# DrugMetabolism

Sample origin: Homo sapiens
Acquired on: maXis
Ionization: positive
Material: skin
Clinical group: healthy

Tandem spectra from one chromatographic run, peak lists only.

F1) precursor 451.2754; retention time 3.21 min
mass/charge & Relative intensity \\
183.103 & 11 \\
189.111 & 9 \\
191.107 & 10 \\
335.179 & 9 \\
391.208 & 16 \\
393.225 & 11 \\
417.218 & 10 \\
431.226 & 20 \\
449.172 & 12 \\
449.249 & 100 \\

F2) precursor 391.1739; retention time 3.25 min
mass/charge & Relative intensity \\
129.083 & 8 \\
203.125 & 9 \\
217.148 & 22 \\
227.128 & 10 \\
231.123 & 13 \\
245.139 & 15 \\
355.213 & 18 \\
373.223 & 46 \\
389.192 & 40 \\
391.173 & 100 \\

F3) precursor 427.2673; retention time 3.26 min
mass/charge & Relative intensity \\
99.038 & 13 \\
123.041 & 9 \\
211.131 & 10 \\
231.102 & 9 \\
283.116 & 10 \\
305.064 & 9 \\
367.215 & 9 \\
391.238 & 14 \\
425.219 & 39 \\
427.266 & 100 \\

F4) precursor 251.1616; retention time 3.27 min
mass/charge & Relative intensity \\
85.059 & 6 \\
135.113 & 7 \\
163.069 & 7 \\
163.116 & 7 \\
168.990 & 5 \\
201.041 & 6 \\
207.052 & 5 \\
229.072 & 5 \\
233.135 & 7 \\
251.161 & 100 \\

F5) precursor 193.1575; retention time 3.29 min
mass/charge & Relative intensity \\
119.084 & 28 \\
120.082 & 12 \\
121.089 & 13 \\
123.120 & 13 \\
133.098 & 58 \\
135.115 & 83 \\
147.114 & 13 \\
175.148 & 100 \\
176.152 & 19 \\
193.159 & 76 \\

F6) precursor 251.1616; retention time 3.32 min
mass/charge & Relative intensity \\
95.043 & 6 \\
110.019 & 6 \\
135.119 & 7 \\
172.999 & 6 \\
193.084 & 11 \\
213.037 & 5 \\
233.152 & 8 \\
235.133 & 5 \\
242.140 & 7 \\
251.160 & 100 \\

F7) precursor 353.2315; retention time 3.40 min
mass/charge & Relative intensity \\
99.077 & 3 \\
177.136 & 3 \\
187.088 & 3 \\
233.121 & 2 \\
259.108 & 3 \\
276.129 & 3 \\
293.141 & 3 \\
351.174 & 5 \\
351.212 & 17 \\
353.230 & 100 \\

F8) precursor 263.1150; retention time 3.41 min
mass/charge & Relative intensity \\
261.110 & 100 \\
263.115 & 26 \\

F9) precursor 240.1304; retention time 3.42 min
mass/charge & Relative intensity \\
105.029 & 20 \\
117.087 & 10 \\
163.073 & 100 \\
164.077 & 8 \\

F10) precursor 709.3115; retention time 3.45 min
mass/charge & Relative intensity \\
227.127 & 15 \\
329.126 & 17 \\
337.109 & 14 \\
365.140 & 22 \\
367.220 & 21 \\
409.228 & 14 \\
471.190 & 100 \\
472.196 & 34 \\
603.344 & 16 \\
706.369 & 29 \\

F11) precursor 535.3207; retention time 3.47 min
mass/charge & Relative intensity \\
139.109 & 8 \\
179.065 & 9 \\
291.158 & 9 \\
295.156 & 9 \\
303.090 & 9 \\
337.115 & 9 \\
477.287 & 10 \\
532.292 & 11 \\
533.310 & 81 \\
535.322 & 100 \\

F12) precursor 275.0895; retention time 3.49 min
mass/charge & Relative intensity \\
95.064 & 7 \\
123.078 & 9 \\
157.072 & 7 \\
183.074 & 5 \\
190.121 & 6 \\
210.082 & 5 \\
233.090 & 6 \\
257.147 & 5 \\
267.129 & 13 \\
275.087 & 100 \\

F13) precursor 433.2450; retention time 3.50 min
mass/charge & Relative intensity \\
171.100 & 23 \\
189.110 & 26 \\
227.127 & 100 \\
235.131 & 14 \\
245.137 & 41 \\
377.155 & 13 \\
397.227 & 30 \\
415.228 & 79 \\
416.238 & 32 \\
431.237 & 16 \\

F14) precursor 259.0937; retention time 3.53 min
mass/charge & Relative intensity \\
258.106 & 1 \\
258.137 & 1 \\
259.094 & 100 \\
259.154 & 1 \\

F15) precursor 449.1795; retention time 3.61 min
mass/charge & Relative intensity \\
193.119 & 3 \\
227.129 & 4 \\
241.145 & 3 \\
259.157 & 4 \\
333.093 & 7 \\
351.212 & 2 \\
429.247 & 7 \\
447.203 & 3 \\
447.238 & 8 \\
449.179 & 100 \\

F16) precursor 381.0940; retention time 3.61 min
mass/charge & Relative intensity \\
123.081 & 5 \\
155.109 & 6 \\
163.023 & 5 \\
205.126 & 5 \\
227.198 & 5 \\
233.078 & 41 \\
371.112 & 5 \\
379.167 & 9 \\
379.213 & 25 \\
381.095 & 100 \\

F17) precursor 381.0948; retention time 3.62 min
mass/charge & Relative intensity \\
99.035 & 8 \\
123.042 & 8 \\
133.102 & 9 \\
151.038 & 8 \\
159.077 & 7 \\
232.100 & 8 \\
280.071 & 10 \\
307.110 & 7 \\
379.213 & 34 \\
381.094 & 100 \\

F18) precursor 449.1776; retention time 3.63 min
mass/charge & Relative intensity \\
125.091 & 2 \\
149.021 & 2 \\
191.101 & 2 \\
241.141 & 2 \\
249.111 & 2 \\
297.135 & 1 \\
333.093 & 3 \\
429.256 & 2 \\
447.240 & 11 \\
449.180 & 100 \\

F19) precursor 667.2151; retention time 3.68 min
mass/charge & Relative intensity \\
193.120 & 3 \\
335.175 & 7 \\
337.105 & 53 \\
337.194 & 5 \\
338.108 & 16 \\
353.099 & 100 \\
354.100 & 16 \\
609.242 & 4 \\
665.349 & 11 \\
665.403 & 5 \\

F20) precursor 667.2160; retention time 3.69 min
mass/charge & Relative intensity \\
335.225 & 16 \\
337.105 & 69 \\
338.112 & 18 \\
353.098 & 100 \\
353.234 & 14 \\
354.102 & 37 \\
355.105 & 14 \\
609.272 & 13 \\
665.324 & 33 \\
665.402 & 31 \\

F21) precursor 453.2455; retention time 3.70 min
mass/charge & Relative intensity \\
149.093 & 12 \\
165.089 & 11 \\
193.123 & 12 \\
261.117 & 11 \\
333.158 & 16 \\
450.275 & 18 \\
451.186 & 17 \\
451.226 & 23 \\
451.272 & 55 \\
453.247 & 100 \\

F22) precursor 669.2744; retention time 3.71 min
mass/charge & Relative intensity \\
227.149 & 4 \\
337.104 & 7 \\
338.110 & 4 \\
353.096 & 7 \\
489.222 & 4 \\
549.235 & 7 \\
609.254 & 25 \\
667.329 & 9 \\
667.361 & 12 \\
669.272 & 100 \\

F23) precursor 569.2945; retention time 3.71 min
mass/charge & Relative intensity \\
139.106 & 5 \\
191.100 & 5 \\
381.185 & 5 \\
395.209 & 4 \\
436.216 & 5 \\
566.374 & 19 \\
567.285 & 9 \\
567.316 & 11 \\
567.363 & 8 \\
569.293 & 100 \\

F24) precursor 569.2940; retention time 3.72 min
mass/charge & Relative intensity \\
167.107 & 8 \\
251.125 & 15 \\
353.097 & 8 \\
361.247 & 7 \\
381.186 & 9 \\
415.232 & 8 \\
566.370 & 17 \\
567.271 & 10 \\
567.329 & 27 \\
569.295 & 100 \\

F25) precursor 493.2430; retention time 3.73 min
mass/charge & Relative intensity \\
125.096 & 6 \\
165.089 & 6 \\
249.146 & 6 \\
251.119 & 7 \\
371.197 & 5 \\
377.233 & 8 \\
459.319 & 8 \\
490.271 & 8 \\
491.291 & 20 \\
493.239 & 100 \\

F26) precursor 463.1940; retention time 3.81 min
mass/charge & Relative intensity \\
153.087 & 2 \\
243.080 & 3 \\
341.160 & 4 \\
347.112 & 2 \\
401.208 & 2 \\
443.339 & 2 \\
460.319 & 3 \\
461.251 & 11 \\
461.286 & 7 \\
463.195 & 100 \\

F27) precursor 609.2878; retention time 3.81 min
mass/charge & Relative intensity \\
177.091 & 7 \\
335.182 & 6 \\
337.105 & 13 \\
365.138 & 7 \\
549.231 & 20 \\
550.229 & 12 \\
606.334 & 7 \\
607.273 & 10 \\
607.338 & 29 \\
609.287 & 100 \\

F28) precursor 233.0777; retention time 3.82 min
mass/charge & Relative intensity \\
100.988 & 6 \\
147.070 & 7 \\
149.011 & 6 \\
151.066 & 6 \\
162.962 & 5 \\
163.067 & 5 \\
181.084 & 5 \\
209.093 & 5 \\
215.024 & 5 \\
233.077 & 100 \\

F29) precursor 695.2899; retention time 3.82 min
mass/charge & Relative intensity \\
123.038 & 4 \\
379.205 & 4 \\
380.232 & 5 \\
381.232 & 4 \\
575.253 & 8 \\
635.260 & 24 \\
636.270 & 9 \\
693.349 & 7 \\
693.405 & 10 \\
695.291 & 100 \\

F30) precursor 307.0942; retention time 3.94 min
mass/charge & Relative intensity \\
189.112 & 6 \\
227.056 & 7 \\
245.069 & 21 \\
257.110 & 6 \\
263.079 & 6 \\
289.062 & 6 \\
289.186 & 6 \\
291.194 & 7 \\
305.176 & 11 \\
307.092 & 100 \\

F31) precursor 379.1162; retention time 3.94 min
mass/charge & Relative intensity \\
133.072 & 6 \\
163.073 & 6 \\
209.129 & 4 \\
262.246 & 5 \\
358.731 & 4 \\
359.252 & 5 \\
362.242 & 5 \\
377.196 & 6 \\
377.226 & 4 \\
379.116 & 100 \\

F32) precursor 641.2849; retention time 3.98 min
mass/charge & Relative intensity \\
227.127 & 8 \\
245.067 & 11 \\
263.073 & 12 \\
453.176 & 28 \\
471.187 & 20 \\
637.373 & 8 \\
638.305 & 11 \\
639.331 & 30 \\
639.378 & 16 \\
641.283 & 100 \\

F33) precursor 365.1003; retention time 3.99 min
mass/charge & Relative intensity \\
162.979 & 5 \\
180.987 & 27 \\
199.002 & 6 \\
231.055 & 3 \\
342.682 & 4 \\
347.186 & 4 \\
349.233 & 6 \\
363.175 & 5 \\
363.214 & 9 \\
365.102 & 100 \\

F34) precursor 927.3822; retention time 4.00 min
mass/charge & Relative intensity \\
365.206 & 2 \\
485.256 & 1 \\
627.271 & 4 \\
687.292 & 1 \\
747.321 & 1 \\
807.342 & 4 \\
867.362 & 17 \\
868.364 & 5 \\
869.373 & 3 \\
927.384 & 100 \\

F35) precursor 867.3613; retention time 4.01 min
mass/charge & Relative intensity \\
316.288 & 7 \\
372.329 & 3 \\
437.239 & 3 \\
450.291 & 3 \\
627.281 & 6 \\
747.334 & 3 \\
807.334 & 12 \\
808.347 & 6 \\
865.472 & 4 \\
867.362 & 100 \\

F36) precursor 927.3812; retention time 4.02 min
mass/charge & Relative intensity \\
305.192 & 1 \\
437.201 & 2 \\
687.293 & 2 \\
747.314 & 1 \\
807.337 & 7 \\
808.342 & 1 \\
867.360 & 17 \\
868.361 & 6 \\
869.369 & 2 \\
927.382 & 100 \\

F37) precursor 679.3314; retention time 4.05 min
mass/charge & Relative intensity \\
335.223 & 19 \\
337.106 & 26 \\
338.113 & 15 \\
365.139 & 100 \\
365.229 & 10 \\
366.142 & 22 \\
369.189 & 8 \\
385.161 & 10 \\
677.386 & 32 \\
679.331 & 69 \\

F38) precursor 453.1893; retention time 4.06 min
mass/charge & Relative intensity \\
123.040 & 6 \\
223.133 & 6 \\
293.167 & 5 \\
415.253 & 6 \\
435.276 & 5 \\
450.253 & 7 \\
451.200 & 5 \\
451.227 & 7 \\
451.268 & 28 \\
453.192 & 100 \\

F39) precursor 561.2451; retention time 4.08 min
mass/charge & Relative intensity \\
231.130 & 12 \\
245.134 & 12 \\
400.738 & 8 \\
401.230 & 9 \\
441.213 & 9 \\
447.258 & 9 \\
501.223 & 30 \\
541.338 & 11 \\
559.325 & 36 \\
561.247 & 100 \\

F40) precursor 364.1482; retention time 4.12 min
mass/charge & Relative intensity \\
99.079 & 35 \\
163.075 & 60 \\
186.132 & 34 \\
231.078 & 40 \\
317.274 & 62 \\
341.127 & 100 \\
347.260 & 58 \\
349.238 & 42 \\
359.139 & 43 \\
362.321 & 35 \\

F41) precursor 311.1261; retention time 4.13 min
mass/charge & Relative intensity \\
141.122 & 30 \\
142.934 & 23 \\
155.101 & 15 \\
249.220 & 56 \\
268.267 & 14 \\
275.200 & 14 \\
277.217 & 39 \\
293.213 & 40 \\
295.230 & 17 \\
311.128 & 100 \\

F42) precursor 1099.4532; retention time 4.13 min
mass/charge & Relative intensity \\
714.337 & 1 \\
747.854 & 1 \\
777.484 & 1 \\
860.373 & 2 \\
919.401 & 2 \\
979.434 & 1 \\
1039.430 & 6 \\
1040.447 & 5 \\
1097.441 & 3 \\
1099.456 & 100 \\

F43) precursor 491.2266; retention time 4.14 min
mass/charge & Relative intensity \\
135.114 & 7 \\
210.115 & 7 \\
243.141 & 6 \\
335.181 & 7 \\
369.188 & 11 \\
375.128 & 8 \\
488.323 & 10 \\
489.242 & 12 \\
489.290 & 19 \\
491.225 & 100 \\

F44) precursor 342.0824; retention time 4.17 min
mass/charge & Relative intensity \\
105.029 & 78 \\
149.057 & 100 \\
163.072 & 10 \\
238.999 & 14 \\
265.016 & 19 \\
283.026 & 87 \\
284.030 & 9 \\
285.030 & 9 \\
340.114 & 9 \\
342.084 & 13 \\

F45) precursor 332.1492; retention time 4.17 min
mass/charge & Relative intensity \\
105.030 & 6 \\
149.057 & 100 \\
150.061 & 11 \\

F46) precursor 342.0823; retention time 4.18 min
mass/charge & Relative intensity \\
105.029 & 90 \\
149.057 & 88 \\
150.061 & 9 \\
163.073 & 15 \\
238.999 & 19 \\
265.013 & 15 \\
281.032 & 9 \\
283.026 & 100 \\
284.030 & 14 \\
342.083 & 15 \\

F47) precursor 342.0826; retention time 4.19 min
mass/charge & Relative intensity \\
105.030 & 72 \\
106.031 & 9 \\
149.057 & 100 \\
163.072 & 32 \\
238.999 & 17 \\
265.015 & 9 \\
281.031 & 8 \\
283.027 & 83 \\
284.029 & 9 \\
285.026 & 8 \\

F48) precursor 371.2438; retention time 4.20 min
mass/charge & Relative intensity \\
125.096 & 5 \\
127.108 & 11 \\
149.057 & 12 \\
171.101 & 8 \\
189.112 & 8 \\
227.126 & 4 \\
324.329 & 5 \\
369.383 & 26 \\
369.429 & 5 \\
371.245 & 100 \\

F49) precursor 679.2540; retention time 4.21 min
mass/charge & Relative intensity \\
337.102 & 85 \\
338.105 & 18 \\
363.119 & 9 \\
365.137 & 100 \\
365.226 & 13 \\
366.140 & 27 \\
367.154 & 9 \\
676.249 & 8 \\
677.380 & 6 \\
677.443 & 12 \\

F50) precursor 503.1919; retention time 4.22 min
mass/charge & Relative intensity \\
99.040 & 3 \\
105.030 & 5 \\
149.057 & 100 \\
150.060 & 12 \\
193.084 & 16 \\
293.102 & 10 \\
337.129 & 5 \\
501.287 & 4 \\
501.318 & 3 \\
501.351 & 3 \\

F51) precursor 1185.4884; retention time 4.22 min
mass/charge & Relative intensity \\
504.289 & 2 \\
945.416 & 2 \\
1005.435 & 3 \\
1065.453 & 4 \\
1066.460 & 2 \\
1125.473 & 7 \\
1126.465 & 5 \\
1127.487 & 3 \\
1181.548 & 2 \\
1185.493 & 100 \\

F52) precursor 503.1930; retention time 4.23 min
mass/charge & Relative intensity \\
105.030 & 5 \\
149.057 & 100 \\
150.059 & 18 \\
151.061 & 4 \\
193.083 & 19 \\
293.102 & 10 \\
337.131 & 14 \\
338.134 & 4 \\
501.281 & 6 \\
501.322 & 9 \\

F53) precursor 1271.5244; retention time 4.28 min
mass/charge & Relative intensity \\
971.427 & 2 \\
1031.442 & 3 \\
1091.435 & 1 \\
1091.490 & 1 \\
1151.477 & 4 \\
1152.489 & 2 \\
1211.505 & 6 \\
1212.503 & 5 \\
1213.508 & 3 \\
1271.526 & 100 \\

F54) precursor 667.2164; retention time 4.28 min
mass/charge & Relative intensity \\
337.105 & 100 \\
337.233 & 11 \\
338.109 & 18 \\
338.241 & 6 \\
351.180 & 7 \\
353.102 & 15 \\
459.252 & 6 \\
664.409 & 9 \\
665.357 & 16 \\
665.453 & 10 \\

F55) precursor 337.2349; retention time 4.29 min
mass/charge & Relative intensity \\
335.216 & 22 \\
337.234 & 100 \\

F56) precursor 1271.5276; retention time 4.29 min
mass/charge & Relative intensity \\
1031.448 & 2 \\
1091.470 & 1 \\
1151.491 & 4 \\
1152.485 & 4 \\
1153.504 & 2 \\
1211.514 & 7 \\
1212.510 & 3 \\
1213.498 & 3 \\
1267.555 & 2 \\
1271.527 & 100 \\

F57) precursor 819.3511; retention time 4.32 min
mass/charge & Relative intensity \\
143.103 & 7 \\
401.210 & 8 \\
489.242 & 8 \\
519.254 & 7 \\
699.304 & 7 \\
759.323 & 11 \\
804.459 & 9 \\
815.496 & 12 \\
817.471 & 9 \\
819.353 & 100 \\

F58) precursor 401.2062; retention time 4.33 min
mass/charge & Relative intensity \\
133.964 & 3 \\
163.072 & 5 \\
282.275 & 7 \\
345.143 & 5 \\
349.117 & 3 \\
382.301 & 3 \\
383.268 & 3 \\
390.709 & 3 \\
399.298 & 5 \\
401.207 & 100 \\

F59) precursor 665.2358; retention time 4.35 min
mass/charge & Relative intensity \\
184.076 & 2 \\
337.103 & 68 \\
338.109 & 19 \\
339.115 & 3 \\
351.121 & 100 \\
352.123 & 28 \\
353.132 & 4 \\
357.138 & 3 \\
663.385 & 4 \\
663.424 & 6 \\

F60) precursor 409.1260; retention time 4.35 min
mass/charge & Relative intensity \\
152.070 & 7 \\
155.106 & 9 \\
183.137 & 12 \\
236.146 & 11 \\
249.219 & 7 \\
293.153 & 9 \\
385.109 & 10 \\
407.148 & 15 \\
407.243 & 9 \\
409.128 & 100 \\
